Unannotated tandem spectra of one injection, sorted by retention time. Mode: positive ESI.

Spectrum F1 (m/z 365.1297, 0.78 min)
125.8927,16% | 204.9975,15% | 205.1001,18% | 214.9059,19% | 239.1279,19% | 250.8561,17% | 284.1278,16% | 302.9590,21% | 363.1764,17% | 365.1284,100%

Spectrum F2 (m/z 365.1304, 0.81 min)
205.1204,56% | 305.0069,100% | 320.9349,58% | 363.2111,69%

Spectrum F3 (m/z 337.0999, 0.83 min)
127.1556,68% | 200.9627,48% | 240.0401,100% | 242.0238,27% | 291.0065,73% | 315.0538,55%

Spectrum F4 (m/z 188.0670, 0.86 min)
100.9282,16% | 118.0648,21% | 132.0838,18% | 132.1021,27% | 143.1177,36% | 144.0741,20% | 146.0578,45% | 170.0573,24% | 171.1112,22% | 188.0700,100%

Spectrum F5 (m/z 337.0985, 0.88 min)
206.9885,18% | 279.1310,18% | 311.3339,16% | 314.7356,15% | 316.0859,20% | 321.3196,18% | 327.0641,18% | 335.1949,17% | 337.1015,100%

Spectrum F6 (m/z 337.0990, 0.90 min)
216.0163,7% | 223.0880,7% | 241.0802,11% | 293.9780,12% | 296.1969,10% | 320.3537,8% | 321.3198,8% | 334.6997,7% | 335.1878,5% | 337.1033,100%

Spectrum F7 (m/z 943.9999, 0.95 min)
241.1390,38% | 306.0154,50% | 439.9283,31% | 668.5856,42% | 701.3323,32% | 753.4082,38% | 776.4169,32% | 799.5297,36% | 834.9869,32% | 943.9901,100%

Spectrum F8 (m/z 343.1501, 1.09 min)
95.9815,20% | 105.0179,30% | 105.0347,100% | 163.1025,26% | 233.0577,19% | 234.0797,22% | 250.9351,20% | 297.0951,23% | 304.0792,23% | 341.2861,20%

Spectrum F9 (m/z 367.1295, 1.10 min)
165.8515,21% | 243.0932,23% | 289.6939,27% | 300.0010,23% | 302.1387,23% | 315.2021,17% | 319.0725,29% | 337.7178,22% | 343.8832,23% | 365.1304,100%

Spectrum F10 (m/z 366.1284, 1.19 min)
126.9850,67% | 195.8769,64% | 255.1777,34% | 262.8653,62% | 283.3300,75% | 302.1456,44% | 320.7207,100% | 345.9753,66% | 356.9676,62% | 360.7153,69%

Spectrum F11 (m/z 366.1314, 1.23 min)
148.0529,22% | 207.0633,28% | 251.0394,20% | 294.7535,28% | 299.8427,23% | 325.1848,21% | 361.6992,17% | 361.9263,16% | 363.2870,18% | 366.1356,100%

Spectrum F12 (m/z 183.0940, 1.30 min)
97.9685,100% | 102.9440,39% | 105.0345,35% | 141.9592,75% | 147.0424,37% | 153.0593,39% | 159.9689,61% | 161.9668,41% | 181.0830,76% | 181.1052,44%

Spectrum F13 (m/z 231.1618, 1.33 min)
107.0841,100% | 142.0461,71% | 161.1589,100% | 183.1198,88% | 210.9912,84% | 211.1098,78% | 211.9782,88% | 215.2011,78% | 229.1153,73% | 229.1580,82%

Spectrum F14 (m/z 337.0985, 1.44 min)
112.0567,22% | 114.0906,15% | 203.0701,20% | 288.0567,16% | 292.1416,6% | 334.2593,6% | 335.1806,16% | 335.2243,13% | 337.1025,100%

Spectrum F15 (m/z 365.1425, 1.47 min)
205.0922,100% | 251.0834,47% | 283.2799,38% | 301.1398,18% | 307.0156,51% | 337.1585,41% | 339.2815,36% | 341.9999,39% | 362.2026,40% | 363.2564,19%

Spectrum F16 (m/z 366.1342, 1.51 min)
305.1808,20% | 317.1099,34% | 328.1599,37% | 347.3210,16% | 357.9277,8% | 362.9002,15% | 363.0936,7% | 363.7500,22% | 366.1360,100%

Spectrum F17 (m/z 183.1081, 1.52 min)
97.9651,34% | 98.9704,23% | 100.9304,19% | 112.9604,25% | 118.0186,23% | 141.9612,100% | 142.9537,21% | 159.9699,26% | 177.1437,20% | 181.0810,19%

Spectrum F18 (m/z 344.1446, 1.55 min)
105.0344,19% | 163.0747,100% | 184.1282,23% | 251.2256,12% | 259.2126,16% | 264.9576,15% | 301.9073,13% | 306.0158,19% | 314.3161,15% | 344.1457,16%

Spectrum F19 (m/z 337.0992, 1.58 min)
146.0592,13% | 174.8995,8% | 183.1087,9% | 193.0987,11% | 216.9858,8% | 250.9701,10% | 319.1689,12% | 335.0497,10% | 335.1663,9% | 337.1036,100%

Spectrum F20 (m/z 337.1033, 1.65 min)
138.8242,9% | 141.1532,10% | 146.0544,10% | 156.1078,11% | 192.8305,10% | 271.8736,9% | 273.0202,8% | 321.3273,9% | 335.2137,11% | 337.1039,100%

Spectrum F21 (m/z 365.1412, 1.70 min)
161.0475,8% | 166.1285,11% | 193.0846,9% | 197.0262,8% | 248.1557,8% | 278.8153,7% | 305.9597,9% | 322.8629,9% | 332.0142,7% | 365.1365,100%

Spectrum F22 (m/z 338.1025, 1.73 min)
155.0475,25% | 218.8689,23% | 223.2039,20% | 239.7440,21% | 277.2290,14% | 284.8430,11% | 294.9138,22% | 334.1719,21% | 336.1869,22% | 338.1061,100%

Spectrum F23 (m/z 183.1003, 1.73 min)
97.9677,47% | 111.9724,25% | 124.0527,26% | 141.9574,23% | 142.0673,8% | 146.9408,19% | 152.0338,18% | 165.0885,25% | 181.0700,21% | 183.0992,100%

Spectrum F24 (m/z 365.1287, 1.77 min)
162.0645,68% | 184.1091,76% | 221.0977,77% | 306.1060,74% | 315.3929,100% | 320.9738,69% | 325.1486,90% | 326.3053,90% | 335.1878,71% | 361.7594,73%

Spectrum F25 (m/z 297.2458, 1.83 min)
114.9425,42% | 120.0793,78% | 159.1135,38% | 183.0950,36% | 195.1116,32% | 233.0334,39% | 251.0013,34% | 257.1623,45% | 257.2508,100% | 297.2426,74%

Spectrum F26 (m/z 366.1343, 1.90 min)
105.0386,60% | 150.1794,48% | 205.0974,54% | 209.1189,72% | 227.0054,70% | 267.0804,52% | 288.0972,51% | 311.0814,67% | 341.0545,57% | 366.1386,100%

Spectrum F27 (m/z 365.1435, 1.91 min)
114.9596,100% | 124.0041,67% | 159.0810,72% | 228.8806,64% | 242.9134,76% | 256.2823,66% | 267.0708,60% | 284.9205,86% | 301.1365,66% | 333.9284,76%

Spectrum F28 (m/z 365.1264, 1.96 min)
133.0555,54% | 151.0196,100% | 181.0862,51% | 195.1367,82% | 251.9420,82% | 314.3758,79% | 323.1599,51% | 343.1013,63% | 346.1302,69% | 349.0030,51%

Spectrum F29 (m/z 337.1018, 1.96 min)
86.8761,13% | 114.0906,15% | 196.1306,15% | 196.8001,17% | 275.8490,11% | 291.9579,27% | 304.3188,18% | 312.0616,17% | 335.2061,16% | 337.1057,100%

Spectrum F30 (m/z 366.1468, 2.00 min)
183.0909,78% | 235.0094,68% | 245.1580,63% | 253.0994,75% | 299.1949,37% | 307.1585,45% | 308.9890,70% | 321.1878,57% | 322.0516,70% | 348.1890,100%

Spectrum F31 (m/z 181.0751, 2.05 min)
112.0251,18% | 124.0463,25% | 140.9617,35% | 141.9557,100% | 159.9659,73% | 165.1603,28% | 166.1389,26% | 172.1596,32% | 181.0765,63%

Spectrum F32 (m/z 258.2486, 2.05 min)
85.0327,80% | 117.9277,61% | 181.2013,82% | 212.9469,61% | 215.2038,84% | 218.9897,53% | 221.0829,76% | 240.1417,73% | 243.0373,86% | 244.1142,100%

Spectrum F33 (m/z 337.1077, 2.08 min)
182.0868,7% | 183.0738,9% | 200.8585,5% | 225.1085,7% | 226.1070,7% | 257.0830,8% | 275.2579,5% | 313.2022,11% | 316.9116,8% | 337.1064,100%

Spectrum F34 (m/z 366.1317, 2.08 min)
198.8944,67% | 236.0025,84% | 243.1029,100% | 270.2878,67% | 274.0474,100% | 297.1848,64% | 299.1920,91% | 338.1355,84% | 344.0942,89% | 348.2825,60%

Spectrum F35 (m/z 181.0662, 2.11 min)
97.9671,36% | 100.9364,32% | 112.9498,30% | 113.0556,31% | 113.9623,40% | 139.9642,33% | 141.9583,100% | 159.9704,33% | 160.9695,36% | 166.9018,30%

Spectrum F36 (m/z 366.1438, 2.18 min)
109.8844,26% | 170.9159,45% | 207.2605,35% | 208.1038,35% | 285.0409,57% | 314.0190,56% | 339.0574,54% | 360.1104,73% | 363.1269,15% | 366.1393,100%

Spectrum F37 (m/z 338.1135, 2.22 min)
97.1002,45% | 123.9022,46% | 162.9273,53% | 231.0327,30% | 233.0701,56% | 237.8927,35% | 281.1436,38% | 297.2876,32% | 321.1312,48% | 338.1104,100%

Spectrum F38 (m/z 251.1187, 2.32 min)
135.0536,85% | 139.0753,62% | 194.1151,89% | 196.9232,72% | 209.9570,87% | 213.0024,70% | 213.0343,55% | 214.1193,55% | 217.1354,100% | 249.2641,64%

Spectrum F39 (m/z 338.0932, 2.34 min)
136.0499,71% | 154.0085,71% | 159.0584,73% | 193.9902,82% | 209.0412,75% | 248.9058,65% | 281.0867,75% | 322.9311,100% | 327.2805,61% | 336.2638,75%

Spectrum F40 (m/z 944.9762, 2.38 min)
239.1282,65% | 293.9953,65% | 421.3231,82% | 501.4054,80% | 558.0789,100% | 626.3592,92% | 631.5253,69% | 756.8928,69% | 781.0108,90% | 886.7745,67%

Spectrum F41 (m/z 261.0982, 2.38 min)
116.0590,100% | 132.0952,62% | 155.0649,51% | 156.0753,70% | 157.0016,52% | 158.9654,59% | 176.9426,30% | 186.0640,67% | 209.1476,54% | 259.2603,72%

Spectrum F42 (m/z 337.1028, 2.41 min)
132.1068,10% | 134.9379,8% | 184.9555,9% | 196.1306,15% | 208.7651,12% | 263.1205,8% | 329.0220,12% | 335.1480,11% | 335.2081,12% | 337.1030,100%

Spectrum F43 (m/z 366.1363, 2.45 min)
136.0800,87% | 195.7851,93% | 243.0990,76% | 267.1389,100% | 268.1549,76% | 273.1351,78% | 309.1466,89% | 342.6737,85% | 346.2162,78% | 364.0762,81%

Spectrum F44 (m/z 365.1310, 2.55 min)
153.0221,73% | 179.1709,72% | 184.0714,73% | 279.1014,82% | 286.8150,100% | 301.0363,83% | 318.0674,82% | 319.1261,72% | 342.9023,85% | 361.0294,92%

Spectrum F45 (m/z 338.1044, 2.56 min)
136.0801,37% | 223.1119,24% | 225.1082,32% | 239.1036,45% | 245.9254,27% | 266.2127,27% | 271.1881,34% | 313.1913,35% | 315.0009,31% | 338.1014,100%

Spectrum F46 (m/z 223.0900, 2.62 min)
97.9690,46% | 105.0364,57% | 120.0816,47% | 141.9535,56% | 144.0624,25% | 163.0772,37% | 207.0690,42% | 207.1435,100% | 211.0663,58% | 221.0803,46%

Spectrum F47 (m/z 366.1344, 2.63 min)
119.0870,26% | 130.0809,30% | 165.8132,30% | 272.0279,32% | 281.7178,24% | 291.0712,27% | 299.0712,25% | 332.9254,23% | 341.6652,27% | 366.1389,100%

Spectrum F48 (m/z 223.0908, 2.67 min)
105.0669,84% | 138.1801,90% | 141.9541,88% | 177.0115,84% | 180.9362,65% | 182.9740,74% | 184.0525,94% | 189.1255,88% | 200.9711,82% | 205.0975,100%

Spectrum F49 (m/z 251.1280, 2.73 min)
115.9606,42% | 136.0755,100% | 204.0784,59% | 206.0793,56% | 215.0989,43% | 227.0356,62% | 231.7926,39% | 232.0896,50% | 234.0739,48% | 235.1164,48%

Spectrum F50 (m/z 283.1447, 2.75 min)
133.0993,100% | 177.1680,62% | 185.0829,79% | 185.1668,91% | 222.9427,65% | 233.0915,69% | 261.8599,72% | 265.2462,67% | 267.0840,83% | 281.1332,78%

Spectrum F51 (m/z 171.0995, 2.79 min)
111.0814,41% | 128.9552,25% | 135.0836,37% | 150.0162,34% | 151.0369,32% | 155.1048,37% | 155.9686,37% | 169.0531,35% | 169.0919,35% | 171.0981,100%

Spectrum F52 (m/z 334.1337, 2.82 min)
133.0766,89% | 137.0620,80% | 146.0620,79% | 149.0502,84% | 167.0688,67% | 244.1408,67% | 263.0985,71% | 283.0998,71% | 296.0848,100% | 317.1495,79%

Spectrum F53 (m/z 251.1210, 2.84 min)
128.0664,57% | 152.0538,65% | 183.1170,81% | 198.0001,48% | 209.0790,58% | 222.0344,57% | 232.0960,46% | 235.9965,65% | 249.1057,100% | 249.1480,77%

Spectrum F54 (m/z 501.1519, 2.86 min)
161.0602,13% | 173.0408,10% | 186.0696,10% | 206.8170,16% | 325.2852,9% | 337.0965,11% | 339.1057,10% | 342.1251,14% | 440.8976,10% | 501.1572,100%

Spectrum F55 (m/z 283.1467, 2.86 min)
195.1729,31% | 203.1297,28% | 211.0923,25% | 231.0628,26% | 240.1603,26% | 244.9370,34% | 251.0885,26% | 263.1366,41% | 281.1057,52% | 283.1509,100%

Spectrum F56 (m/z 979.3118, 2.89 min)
251.1877,23% | 255.1239,26% | 500.1362,23% | 501.1591,100% | 502.1582,28% | 503.1640,26% | 645.4916,26% | 677.4156,23% | 695.6153,28% | 821.3616,29%

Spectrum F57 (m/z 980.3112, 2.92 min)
169.0506,13% | 299.0612,12% | 345.9168,12% | 415.2462,12% | 467.1813,14% | 501.1565,100% | 502.1594,22% | 542.5507,12% | 544.9176,13% | 741.1678,15%

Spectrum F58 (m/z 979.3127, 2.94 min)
357.0057,32% | 423.1105,29% | 484.1530,33% | 498.8951,31% | 501.1565,100% | 502.1621,69% | 621.2194,29% | 775.6195,35% | 848.2161,27% | 977.2536,36%

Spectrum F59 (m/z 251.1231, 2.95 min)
115.0493,10% | 126.0604,12% | 179.1176,12% | 188.0267,12% | 193.9819,11% | 221.0535,14% | 229.0672,12% | 235.0034,10% | 249.1198,15% | 251.1232,100%

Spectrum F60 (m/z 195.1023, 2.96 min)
107.0449,71% | 113.9673,78% | 120.0729,36% | 127.0725,31% | 127.8748,100% | 151.0343,57% | 154.0554,71% | 167.8286,67% | 175.0179,53% | 193.0930,84%

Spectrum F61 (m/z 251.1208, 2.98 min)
95.8686,35% | 120.0816,33% | 181.0086,38% | 193.0602,33% | 199.1470,32% | 209.0989,40% | 209.9430,32% | 214.1920,30% | 222.8356,35% | 249.1152,100%

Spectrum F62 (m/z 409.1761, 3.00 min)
174.0555,14% | 269.0716,15% | 281.1635,16% | 310.8919,16% | 317.1239,20% | 345.0951,16% | 349.0849,15% | 380.2052,20% | 407.2379,14% | 409.1813,100%

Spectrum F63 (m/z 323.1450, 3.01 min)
99.0436,37% | 138.8899,30% | 151.0539,38% | 181.0808,34% | 242.1508,40% | 247.1265,38% | 284.0476,35% | 286.0504,35% | 320.7102,38% | 323.1419,100%

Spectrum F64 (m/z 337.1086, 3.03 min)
244.0686,100% | 262.1657,75% | 275.0826,67% | 279.1513,77% | 293.1120,79% | 297.1124,89% | 303.3232,89% | 317.1522,73% | 335.1714,90% | 335.2499,77%

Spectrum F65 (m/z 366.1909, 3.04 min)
123.0771,82% | 136.0754,84% | 164.8714,96% | 201.1292,73% | 207.1079,100% | 213.1271,88% | 274.0701,92% | 329.1880,82% | 342.1435,100% | 366.1946,76%

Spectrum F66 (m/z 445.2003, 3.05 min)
107.0902,19% | 133.0648,16% | 156.0904,32% | 172.1022,19% | 175.0786,17% | 232.1048,17% | 265.1460,100% | 266.1491,25% | 300.0530,16% | 349.0888,17%

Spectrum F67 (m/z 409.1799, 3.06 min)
120.0751,23% | 247.1568,22% | 259.2959,47% | 265.1002,26% | 268.0834,23% | 278.1672,73% | 307.1624,28% | 329.1557,27% | 407.1942,34% | 409.1808,100%

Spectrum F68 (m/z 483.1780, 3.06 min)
209.0759,22% | 255.8429,19% | 271.0571,20% | 282.0888,19% | 349.1297,20% | 378.1474,25% | 406.1143,24% | 414.0543,22% | 480.6951,26% | 483.1805,100%

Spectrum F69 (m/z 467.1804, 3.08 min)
233.9733,35% | 242.1447,35% | 264.1450,35% | 281.1357,53% | 283.1510,100% | 353.2960,46% | 395.7329,35% | 428.7048,38% | 429.2696,38% | 455.2088,45%

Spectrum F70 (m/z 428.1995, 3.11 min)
184.0757,32% | 242.8635,24% | 249.1160,26% | 252.1441,23% | 260.1360,22% | 270.1465,24% | 357.2271,23% | 358.2209,23% | 420.8939,29% | 428.2027,100%

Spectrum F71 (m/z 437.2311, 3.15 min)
167.0795,24% | 243.1186,27% | 267.0908,24% | 322.1525,28% | 348.7175,29% | 356.0817,27% | 383.0560,28% | 406.1350,24% | 413.2049,27% | 437.2347,100%

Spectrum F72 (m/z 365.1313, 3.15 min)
133.0306,19% | 169.0430,19% | 189.0766,21% | 194.1015,22% | 217.1357,23% | 226.1102,34% | 234.1233,100% | 250.0789,28% | 268.1848,25% | 358.7797,22%

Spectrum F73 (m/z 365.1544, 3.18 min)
137.0967,59% | 139.0800,69% | 145.0316,63% | 153.0838,61% | 200.1905,62% | 234.1237,93% | 247.1507,100% | 292.1215,63% | 337.1187,70% | 347.1171,65%

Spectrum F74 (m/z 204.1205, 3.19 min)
127.0637,21% | 132.1023,18% | 133.1027,19% | 158.1173,100% | 159.1213,28% | 171.0985,18% | 173.0619,19% | 175.0444,20% | 186.1103,17% | 204.1177,51%

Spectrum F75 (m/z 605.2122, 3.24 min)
191.0984,11% | 213.0775,11% | 308.1568,9% | 309.1614,9% | 337.1034,14% | 365.1305,15% | 439.2396,10% | 461.2751,9% | 603.2017,24% | 605.2192,100%

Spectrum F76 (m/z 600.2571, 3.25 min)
106.0606,32% | 194.0870,31% | 202.8828,31% | 219.1006,53% | 233.1183,32% | 249.1115,100% | 251.1368,31% | 267.1238,37% | 355.1572,31% | 413.1874,32%

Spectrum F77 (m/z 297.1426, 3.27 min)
137.0149,46% | 165.0680,45% | 167.0635,41% | 167.0995,43% | 168.0322,43% | 193.1343,45% | 211.0847,50% | 223.0789,50% | 269.9731,42% | 295.1506,100%

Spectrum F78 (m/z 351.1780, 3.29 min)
167.1071,29% | 183.0302,34% | 229.0639,37% | 234.9969,29% | 267.0963,39% | 310.0921,31% | 310.6808,39% | 314.1143,29% | 329.3247,29% | 351.1759,100%

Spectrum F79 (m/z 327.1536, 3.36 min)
99.9789,58% | 155.9837,76% | 165.0737,55% | 181.0482,100% | 182.8371,65% | 192.0908,60% | 210.1481,61% | 285.2738,57% | 311.1227,73% | 325.1974,80%

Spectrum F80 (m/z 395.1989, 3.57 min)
133.0600,14% | 210.1129,14% | 252.1219,13% | 266.1443,12% | 310.0955,12% | 377.1978,12% | 378.1817,21% | 389.8707,14% | 393.1887,23% | 395.2037,100%

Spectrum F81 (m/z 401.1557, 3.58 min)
148.1738,65% | 167.0676,65% | 209.0382,59% | 211.1016,100% | 245.0146,64% | 260.0557,59% | 268.0309,58% | 318.0991,65% | 352.1219,69% | 377.1876,64%

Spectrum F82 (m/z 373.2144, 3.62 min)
109.1035,45% | 119.0933,34% | 125.0611,30% | 135.1169,29% | 183.1299,25% | 211.1675,100% | 225.1139,27% | 243.0433,25% | 308.0938,25% | 309.1918,28%

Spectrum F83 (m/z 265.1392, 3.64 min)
123.0836,7% | 149.0933,8% | 167.1149,8% | 183.1083,7% | 191.8778,8% | 205.0829,11% | 209.1170,15% | 249.1473,12% | 263.1217,18% | 265.1414,100%

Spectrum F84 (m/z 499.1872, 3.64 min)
107.0797,16% | 133.0852,19% | 139.0938,23% | 167.0968,16% | 289.0672,17% | 321.1625,16% | 328.7002,16% | 382.1825,16% | 497.1774,27% | 499.1937,100%

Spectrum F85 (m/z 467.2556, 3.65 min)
191.0846,41% | 214.0576,42% | 246.0967,41% | 291.1453,54% | 350.1375,41% | 363.1649,48% | 372.1444,41% | 378.0769,48% | 465.2407,100% | 467.2600,53%

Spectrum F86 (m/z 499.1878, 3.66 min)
145.0219,8% | 181.0541,8% | 227.0984,8% | 295.0815,12% | 357.0882,8% | 378.1472,8% | 491.8735,8% | 497.1779,10% | 497.2711,12% | 499.1934,100%

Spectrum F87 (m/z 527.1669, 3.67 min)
177.9130,19% | 181.0503,100% | 207.1033,19% | 221.0801,20% | 226.1187,19% | 242.0796,20% | 262.1206,22% | 325.0992,22% | 441.1359,18% | 505.2276,19%

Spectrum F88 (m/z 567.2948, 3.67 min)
181.0429,77% | 189.1337,70% | 258.0857,89% | 513.6551,76% | 523.8000,80% | 556.3030,100% | 556.8074,76% | 564.2837,91% | 564.8370,82% | 565.1617,73%

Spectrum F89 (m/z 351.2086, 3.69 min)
194.8365,64% | 224.7858,71% | 237.1164,88% | 251.1244,67% | 315.2106,70% | 326.0789,67% | 334.0046,69% | 339.8646,60% | 349.1940,84% | 349.2306,100%

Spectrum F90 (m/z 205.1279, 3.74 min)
80.0692,31% | 85.8697,31% | 171.0383,35% | 173.0563,28% | 176.0434,30% | 177.0695,46% | 178.1187,72% | 186.9555,21% | 192.0322,31% | 205.1315,100%

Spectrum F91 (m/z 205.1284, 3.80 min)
121.9951,16% | 145.0839,11% | 163.9854,14% | 165.1344,17% | 178.1185,44% | 186.0719,15% | 187.1976,22% | 197.1349,15% | 199.8831,11% | 205.1318,100%

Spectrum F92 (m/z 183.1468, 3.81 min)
91.0545,19% | 100.0661,23% | 110.1349,25% | 132.1522,17% | 136.0821,18% | 145.0216,22% | 145.1031,18% | 156.1379,100% | 165.0832,19% | 183.1485,72%

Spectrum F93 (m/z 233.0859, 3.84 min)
104.0494,67% | 135.0634,73% | 157.9785,69% | 198.8074,59% | 200.0609,67% | 201.0193,69% | 209.0673,69% | 214.1251,62% | 215.0406,58% | 231.1295,100%

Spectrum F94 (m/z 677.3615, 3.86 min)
181.0530,52% | 351.2005,39% | 363.1750,41% | 365.1257,44% | 414.2814,34% | 647.3188,34% | 674.1357,37% | 674.2598,71% | 675.7800,37% | 677.3613,100%

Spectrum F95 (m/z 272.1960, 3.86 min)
147.0758,100% | 171.0809,85% | 171.1220,63% | 183.0145,52% | 213.1213,51% | 237.1198,63% | 239.0207,52% | 245.0805,50% | 257.2489,66% | 259.8829,52%

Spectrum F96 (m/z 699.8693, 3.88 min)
534.0762,45% | 559.6645,42% | 603.2542,39% | 659.1808,45% | 696.1820,46% | 696.6810,48% | 696.8806,77% | 697.2503,75% | 698.2479,53% | 699.8703,100%

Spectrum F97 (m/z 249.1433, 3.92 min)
121.0650,70% | 123.0793,72% | 136.0568,73% | 157.0965,66% | 192.0903,97% | 210.0441,67% | 211.0748,64% | 214.0841,70% | 228.1013,73% | 247.1345,100%

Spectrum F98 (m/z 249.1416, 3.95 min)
99.0397,17% | 105.0710,16% | 137.0966,15% | 161.1335,16% | 190.0711,14% | 214.0639,16% | 232.0926,16% | 247.0848,17% | 247.1325,17% | 249.1441,100%

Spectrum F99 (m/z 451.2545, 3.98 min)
171.0388,57% | 249.1378,46% | 292.1185,48% | 313.0757,42% | 351.2061,46% | 431.2065,43% | 433.2656,66% | 435.2704,47% | 449.2176,91% | 449.2517,100%

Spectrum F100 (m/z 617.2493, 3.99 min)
133.0901,87% | 190.0657,84% | 374.1254,87% | 377.4087,100% | 411.2284,87% | 451.5380,87% | 516.4651,84% | 520.4577,85% | 567.4800,84% | 614.8713,99%

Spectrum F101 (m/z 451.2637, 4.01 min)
95.0131,23% | 109.0663,25% | 218.0544,25% | 235.1654,22% | 276.1667,25% | 297.1367,23% | 431.2391,24% | 449.2068,37% | 449.2428,26% | 451.2641,100%

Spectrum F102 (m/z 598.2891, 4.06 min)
125.0007,34% | 133.0487,25% | 184.0729,100% | 203.0730,23% | 239.1178,23% | 291.1288,26% | 373.1671,22% | 431.7803,24% | 501.7753,21% | 584.2916,26%

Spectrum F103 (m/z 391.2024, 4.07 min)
199.0851,52% | 245.1502,60% | 251.1245,53% | 323.9297,53% | 339.0690,51% | 373.2401,64% | 374.1635,56% | 375.2307,50% | 389.1299,78% | 389.1928,100%

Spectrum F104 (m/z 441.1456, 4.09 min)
136.9939,10% | 151.0684,9% | 175.0809,10% | 238.9833,12% | 275.1351,11% | 311.1759,10% | 403.2948,10% | 439.2409,13% | 439.2729,13% | 441.1497,100%

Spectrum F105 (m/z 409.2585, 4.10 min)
137.0988,31% | 168.0167,32% | 183.0734,30% | 213.1153,28% | 243.1644,30% | 311.2075,41% | 341.8045,30% | 370.1047,33% | 407.2001,100% | 407.2466,58%

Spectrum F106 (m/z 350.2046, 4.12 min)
125.0660,58% | 137.0641,76% | 221.0862,65% | 222.9902,65% | 225.8944,64% | 227.1166,70% | 289.1728,81% | 333.1970,100% | 333.2416,73% | 348.1613,61%

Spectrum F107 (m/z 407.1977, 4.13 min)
167.0637,19% | 177.0698,19% | 252.1254,20% | 261.7856,18% | 285.1457,18% | 385.1148,20% | 389.2262,19% | 402.7281,25% | 405.1507,18% | 407.2016,100%

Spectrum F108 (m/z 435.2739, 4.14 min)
130.0560,43% | 135.0512,37% | 163.1026,35% | 223.0882,37% | 225.0874,37% | 346.1164,37% | 359.2052,34% | 383.2579,32% | 415.1525,34% | 433.2233,100%

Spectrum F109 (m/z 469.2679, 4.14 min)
159.0860,27% | 192.0795,25% | 251.0867,24% | 337.2099,22% | 397.2349,24% | 451.6868,26% | 466.2564,31% | 466.9314,33% | 467.2621,100% | 469.2633,35%

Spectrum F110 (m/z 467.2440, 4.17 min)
143.0989,57% | 145.1011,69% | 153.0567,63% | 162.0621,60% | 251.1197,59% | 299.0989,59% | 403.2117,67% | 431.2448,60% | 465.2230,60% | 465.2524,100%

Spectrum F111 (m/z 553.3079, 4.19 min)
279.1049,28% | 287.1793,36% | 319.1380,32% | 379.1815,31% | 417.8293,38% | 419.2464,30% | 544.7081,34% | 550.2914,55% | 550.3218,42% | 551.3101,100%

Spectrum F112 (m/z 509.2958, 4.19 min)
144.0744,83% | 161.1007,77% | 233.0822,77% | 244.1559,80% | 342.1841,77% | 493.3138,86% | 505.9214,84% | 505.9796,81% | 506.9561,79% | 507.2771,100%

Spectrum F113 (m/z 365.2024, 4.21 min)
82.9858,57% | 124.0726,59% | 166.0975,65% | 195.0753,65% | 195.1142,72% | 211.0630,61% | 265.1459,100% | 286.1004,58% | 314.6577,65% | 345.6530,72%

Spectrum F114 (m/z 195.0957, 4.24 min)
107.0901,19% | 121.0606,15% | 123.0374,22% | 151.1077,16% | 153.0516,26% | 154.9708,18% | 161.0576,22% | 168.1071,17% | 174.9731,24% | 195.0978,100%

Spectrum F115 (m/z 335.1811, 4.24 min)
103.0548,25% | 123.0837,19% | 224.1238,21% | 233.1246,19% | 239.0973,21% | 277.1827,21% | 300.8083,23% | 333.1395,23% | 333.2025,41% | 335.1828,100%

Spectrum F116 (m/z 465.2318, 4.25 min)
225.0693,90% | 225.0932,70% | 231.0627,70% | 287.1352,64% | 289.1421,81% | 309.1654,74% | 353.0938,80% | 363.0970,67% | 372.8018,67% | 463.2714,100%

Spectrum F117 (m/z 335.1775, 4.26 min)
123.0441,18% | 123.0750,17% | 142.0793,15% | 167.0689,16% | 229.1306,16% | 243.1275,14% | 261.1516,16% | 266.0829,19% | 274.0340,23% | 335.1821,100%

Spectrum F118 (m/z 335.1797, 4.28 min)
147.0833,10% | 172.2040,9% | 191.1454,18% | 210.9969,10% | 259.1260,10% | 274.1921,12% | 287.1252,9% | 333.1655,22% | 333.2014,10% | 335.1833,100%

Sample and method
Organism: Homo sapiens
MS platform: maXis
Preparation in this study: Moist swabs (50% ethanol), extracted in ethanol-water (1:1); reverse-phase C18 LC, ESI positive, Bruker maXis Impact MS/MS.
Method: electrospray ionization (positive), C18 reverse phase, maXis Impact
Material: skin swab
Extract: ethanol-water (1:1)
Clinical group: healthy
Data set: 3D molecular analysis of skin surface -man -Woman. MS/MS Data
